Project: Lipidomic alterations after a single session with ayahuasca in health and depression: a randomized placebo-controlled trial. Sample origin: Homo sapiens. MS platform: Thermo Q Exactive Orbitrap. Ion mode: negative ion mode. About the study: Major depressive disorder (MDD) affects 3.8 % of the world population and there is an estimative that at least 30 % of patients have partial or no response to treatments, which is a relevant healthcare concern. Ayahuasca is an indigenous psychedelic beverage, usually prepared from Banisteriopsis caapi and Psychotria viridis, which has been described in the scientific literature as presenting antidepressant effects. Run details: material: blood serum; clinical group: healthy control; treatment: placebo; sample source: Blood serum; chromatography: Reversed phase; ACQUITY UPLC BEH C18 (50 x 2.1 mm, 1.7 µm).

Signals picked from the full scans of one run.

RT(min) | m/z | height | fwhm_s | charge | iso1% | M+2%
10.78 | 309.2051 | 2.4e5 | 10 | - | - | -
10.78 | 285.2705 | 1.9e5 | 4 | - | - | -
10.79 | 271.2283 | 3.5e5 | 6 | - | - | -
10.79 | 242.1762 | 3.1e5 | 14 | - | - | -
10.79 | 287.0447 | 3.1e5 | 16 | - | - | -
10.79 | 512.8558 | 2.9e5 | 8 | - | - | -
10.79 | 429.2130 | 2.6e5 | 6 | - | - | -
10.79 | 437.0256 | 2.2e5 | 8 | - | - | -
10.79 | 403.2337 | 2.2e5 | 10 | - | - | -
10.80 | 875.3013 | 3.7e5 | 16 | - | - | -
10.80 | 396.8765 | 3.3e5 | 36 | - | - | -
10.80 | 621.0014 | 3.2e5 | 7 | - | - | -
10.80 | 749.7027 | 3.0e5 | 8 | - | - | -
10.80 | 345.2283 | 3.0e5 | 6 | - | - | -
10.80 | 290.8835 | 2.8e5 | 4 | - | - | -
10.80 | 359.2079 | 2.4e5 | 13 | - | - | -
10.81 | 150.0019 | 2.7e5 | 5 | - | - | -
10.81 | 275.1502 | 2.7e5 | 14 | - | - | -
10.81 | 312.9731 | 2.6e5 | 6 | - | - | -
10.81 | 759.3494 | 2.5e5 | 6 | - | - | -
10.81 | 403.2699 | 1.9e5 | 6 | - | - | -
10.83 | 510.9182 | 3.2e5 | 14 | - | - | -
10.83 | 377.9668 | 2.9e5 | 15 | - | - | -
10.83 | 500.9164 | 2.8e5 | 29 | - | - | -
10.83 | 227.1653 | 2.4e5 | 12 | - | - | -
10.83 | 254.9068 | 2.1e5 | 11 | - | - | -
10.84 | 381.2623 | 2.8e5 | 8 | - | - | -
10.84 | 456.9346 | 2.7e5 | 9 | - | - | -
10.84 | 183.1026 | 2.6e5 | 6 | - | - | -
10.84 | 228.0454 | 2.5e5 | 7 | - | - | -
10.85 | 509.3539 | 4.2e5 | 18 | - | - | -
10.85 | 284.0303 | 3.7e5 | 49 | - | - | -
10.85 | 417.3224 | 2.7e5 | 14 | - | - | -
10.85 | 216.9174 | 2.3e5 | 33 | - | - | -
10.85 | 140.9719 | 2.3e5 | 25 | - | - | -
10.86 | 355.0107 | 3.2e5 | 38 | - | - | -
10.86 | 803.7501 | 2.5e5 | 6 | - | - | -
10.86 | 716.5935 | 2.1e5 | 3 | - | - | -
10.86 | 411.3483 | 2.0e5 | 3 | - | - | -
10.87 | 605.4626 | 4.6e5 | 6 | - | - | -
10.87 | 623.5728 | 4.6e5 | 5 | - | - | -
10.87 | 394.9809 | 4.5e5 | 6 | - | - | -
10.87 | 592.9213 | 3.1e5 | 22 | - | - | -
10.87 | 629.4917 | 2.8e5 | 3 | - | - | -
10.87 | 299.1865 | 2.2e5 | 12 | - | - | -
10.87 | 647.6348 | 2.0e5 | 6 | - | - | -
10.87 | 419.2400 | 2.0e5 | 6 | - | - | -
10.87 | 313.2382 | 1.8e5 | 5 | - | - | -
10.88 | 655.5074 | 4.1e5 | 6 | - | - | -
10.88 | 745.7081 | 3.8e5 | 8 | - | - | -
10.88 | 375.8942 | 3.1e5 | 4 | - | - | -
10.88 | 656.5115 | 3.0e5 | 4 | - | - | -
10.88 | 243.1602 | 2.3e5 | 8 | - | - | -
10.88 | 626.5468 | 1.8e5 | 3 | - | - | -
10.90 | 350.9477 | 3.5e5 | 24 | - | - | -
10.90 | 257.0520 | 3.0e5 | 24 | - | - | -
10.90 | 156.0013 | 2.9e5 | 6 | - | - | -
10.90 | 661.5261 | 2.6e5 | 17 | - | - | -
10.90 | 950.6110 | 1.9e5 | 8 | - | - | -
10.91 | 315.1811 | 2.5e5 | 24 | - | - | -
10.92 | 531.2836 | 4.1e5 | 61 | - | - | -
10.92 | 603.2513 | 4.1e5 | 15 | - | - | -
10.92 | 549.3651 | 3.7e5 | 16 | - | - | -
10.92 | 469.0293 | 3.3e5 | 85 | - | - | -
10.92 | 325.2385 | 2.9e5 | 12 | - | - | -
10.92 | 328.8848 | 2.1e5 | 12 | - | - | -
10.92 | 419.2280 | 2.1e5 | 7 | - | - | -
10.92 | 670.2978 | 2.1e5 | 6 | - | - | -
10.93 | 289.1292 | 2.5e5 | 4 | - | - | -
10.93 | 275.0263 | 2.1e5 | 7 | - | - | -
10.93 | 224.9928 | 2.1e5 | 5 | - | - | -
10.93 | 104.3034 | 1.7e5 | 13 | - | - | -
10.94 | 747.7230 | 4.4e5 | 10 | - | - | -
10.94 | 529.4629 | 3.8e5 | 5 | - | - | -
10.94 | 151.0400 | 3.3e5 | 14 | - | - | -
10.94 | 670.5748 | 2.7e5 | 6 | - | - | -
10.95 | 759.4034 | 4.1e5 | 17 | - | - | -
10.95 | 764.5236 | 3.7e5 | 10 | - | - | -
10.95 | 290.8836 | 2.2e5 | 6 | - | - | -
10.95 | 375.2388 | 2.2e5 | 6 | - | - | -
10.97 | 224.0233 | 3.2e5 | 40 | - | - | -
10.97 | 440.9496 | 3.0e5 | 8 | - | - | -
10.97 | 517.3014 | 2.2e5 | 4 | - | - | -
10.98 | 276.9588 | 2.9e5 | 40 | - | - | -
10.98 | 361.2235 | 2.4e5 | 4 | - | - | -
10.99 | 323.2207 | 3.7e5 | 16 | - | - | -
10.99 | 306.0266 | 3.3e5 | 45 | - | - | -
10.99 | 361.1868 | 2.6e5 | 16 | - | - | -
10.99 | 926.8131 | 2.5e5 | 4 | - | - | -
10.99 | 351.2518 | 2.2e5 | 6 | - | - | -
11.01 | 682.5912 | 3.9e5 | 4 | - | - | -
11.01 | 301.0776 | 2.6e5 | 7 | - | - | -
11.01 | 391.1974 | 2.4e5 | 6 | - | - | -
11.01 | 345.1921 | 2.4e5 | 5 | - | - | -
11.01 | 287.1138 | 2.1e5 | 6 | - | - | -
11.03 | 925.8100 | 4.0e5 | 6 | - | - | -
11.03 | 611.3867 | 2.7e5 | 3 | - | - | -
11.03 | 378.9851 | 2.6e5 | 4 | - | - | -
11.03 | 931.5135 | 2.5e5 | 7 | - | - | -
11.03 | 287.0447 | 2.4e5 | 10 | - | - | -
11.04 | 362.9818 | 4.2e5 | 72 | - | - | -
11.04 | 680.6198 | 3.6e5 | 4 | - | - | -
11.04 | 403.2337 | 2.6e5 | 6 | - | - | -
11.04 | 790.7730 | 2.4e5 | 6 | - | - | -
11.05 | 787.7551 | 2.9e5 | 6 | - | - | -
11.05 | 303.1815 | 2.7e5 | 14 | - | - | -
11.05 | 285.2710 | 2.6e5 | 16 | - | - | -
11.05 | 209.9690 | 2.5e5 | 7 | - | - | -
11.05 | 394.2712 | 2.2e5 | 4 | - | - | -
11.05 | 135.0452 | 2.2e5 | 11 | - | - | -
11.06 | 141.0111 | 3.9e5 | 10 | - | - | -
11.06 | 621.0017 | 2.8e5 | 15 | - | - | -
11.06 | 890.5146 | 2.4e5 | 5 | - | - | -
11.07 | 789.7699 | 3.5e5 | 9 | - | - | -
11.07 | 717.5917 | 3.5e5 | 7 | - | - | -
11.07 | 361.2231 | 2.3e5 | 3 | - | - | -
11.07 | 204.0000 | 2.3e5 | 6 | - | - | -
11.08 | 237.9926 | 3.5e5 | 7 | - | - | -
11.08 | 915.5569 | 3.4e5 | 9 | - | - | -
11.08 | 289.1295 | 3.0e5 | 13 | - | - | -
11.10 | 909.5641 | 3.7e5 | 15 | - | - | -
11.10 | 708.6519 | 3.6e5 | 4 | - | - | -
11.10 | 503.2866 | 2.8e5 | 7 | - | - | -
11.10 | 301.0107 | 2.5e5 | 12 | - | - | -
11.10 | 422.3022 | 2.3e5 | 6 | - | - | -
11.10 | 399.2390 | 2.1e5 | 5 | - | - | -
11.11 | 299.1864 | 2.7e5 | 6 | - | - | -
11.11 | 387.1662 | 2.7e5 | 11 | - | - | -
11.11 | 399.2028 | 2.6e5 | 10 | - | - | -
11.11 | 517.3015 | 2.5e5 | 17 | - | - | -
11.11 | 283.1553 | 2.1e5 | 9 | - | - | -
11.12 | 881.6213 | 4.1e5 | 14 | - | - | -
11.12 | 1004.5549 | 3.5e5 | 14 | - | - | -
11.12 | 889.5125 | 3.2e5 | 11 | - | - | -
11.12 | 457.2450 | 2.8e5 | 11 | - | - | -
11.12 | 1007.5849 | 2.6e5 | 11 | - | - | -
11.12 | 491.2487 | 2.4e5 | 6 | - | - | -
11.12 | 333.1920 | 2.3e5 | 10 | - | - | -
11.12 | 174.9548 | 2.2e5 | 7 | - | - | -
11.13 | 225.1132 | 3.7e5 | 7 | - | - | -
11.13 | 227.1290 | 3.0e5 | 10 | - | - | -
11.13 | 1003.6069 | 2.9e5 | 9 | 1 | 94 | -
11.13 | 271.1919 | 2.9e5 | 6 | - | - | -
11.13 | 473.2392 | 2.2e5 | 5 | - | - | -
11.14 | 715.5115 | 3.9e5 | 10 | - | - | -
11.14 | 951.5644 | 3.6e5 | 8 | - | - | -
11.14 | 740.5240 | 3.4e5 | 9 | - | - | -
11.14 | 417.2497 | 3.3e5 | 21 | - | - | -
11.14 | 211.1340 | 2.8e5 | 10 | - | - | -
11.14 | 227.0925 | 2.5e5 | 6 | - | - | -
11.16 | 494.3416 | 3.2e5 | 7 | - | - | -
11.16 | 385.1873 | 2.8e5 | 10 | - | - | -
11.16 | 731.7288 | 2.7e5 | 4 | - | - | -
11.16 | 389.0765 | 1.9e5 | 4 | - | - | -
11.17 | 327.1449 | 3.3e5 | 23 | - | - | -
11.17 | 365.1374 | 2.9e5 | 9 | - | - | -
11.17 | 351.2518 | 2.6e5 | 6 | - | - | -
11.17 | 418.9677 | 2.5e5 | 21 | - | - | -
11.17 | 213.0153 | 2.4e5 | 7 | - | - | -
11.17 | 854.5363 | 2.2e5 | 11 | - | - | -
11.18 | 1042.5292 | 3.8e5 | 10 | - | - | -
11.18 | 919.5677 | 3.0e5 | 11 | - | - | -
11.18 | 213.1133 | 2.5e5 | 10 | - | - | -
11.18 | 173.1182 | 2.0e5 | 6 | - | - | -
11.18 | 294.1796 | 1.9e5 | 8 | - | - | -
11.18 | 748.5852 | 1.8e5 | 5 | - | - | -
11.19 | 937.5959 | 4.0e5 | 13 | - | - | -
11.19 | 1006.5834 | 3.7e5 | 10 | - | - | -
11.19 | 953.5530 | 3.3e5 | 16 | 1 | 86 | -
11.19 | 882.6244 | 3.2e5 | 11 | - | - | -
11.19 | 831.8163 | 2.8e5 | 8 | - | - | -
11.19 | 549.5252 | 2.4e5 | 9 | - | - | -
11.20 | 914.5583 | 4.5e5 | 16 | - | - | -
11.20 | 675.2910 | 3.8e5 | 18 | - | - | -
11.20 | 394.1746 | 3.0e5 | 6 | - | - | -
11.22 | 905.5846 | 4.1e5 | 15 | - | - | -
11.22 | 127.0400 | 2.6e5 | 4 | - | - | -
11.22 | 313.2386 | 2.4e5 | 4 | - | - | -
11.23 | 479.4835 | 4.4e5 | 16 | - | - | -
11.23 | 925.5770 | 3.7e5 | 18 | 1 | 83 | -
11.23 | 807.6230 | 3.2e5 | 5 | - | - | -
11.23 | 257.0520 | 3.1e5 | 41 | - | - | -
11.24 | 578.5962 | 3.6e5 | 9 | - | - | -
11.24 | 337.2052 | 2.7e5 | 18 | - | - | -
11.24 | 231.0874 | 2.4e5 | 8 | - | - | -
11.25 | 377.0582 | 3.2e5 | 14 | - | - | -
11.25 | 241.1809 | 3.1e5 | 3 | - | - | -
11.25 | 217.0891 | 1.9e5 | 4 | - | - | -
11.26 | 1113.5665 | 2.8e5 | 5 | - | - | -
11.27 | 325.2010 | 2.3e5 | 4 | - | - | -
11.27 | 182.9884 | 1.9e5 | 7 | - | - | -
11.29 | 747.5821 | 4.5e5 | 16 | - | - | -
11.29 | 238.9897 | 3.4e5 | 6 | - | - | -
11.29 | 135.0451 | 3.1e5 | 8 | - | - | -
11.29 | 198.9756 | 3.1e5 | 16 | - | - | -
11.29 | 477.2703 | 2.6e5 | 11 | - | - | -
11.29 | 284.0307 | 2.4e5 | 6 | - | - | -
11.30 | 963.5511 | 3.7e5 | 12 | - | - | -
11.30 | 476.9838 | 3.7e5 | 17 | - | - | -
11.30 | 1075.5925 | 3.3e5 | 7 | 1 | 82 | -
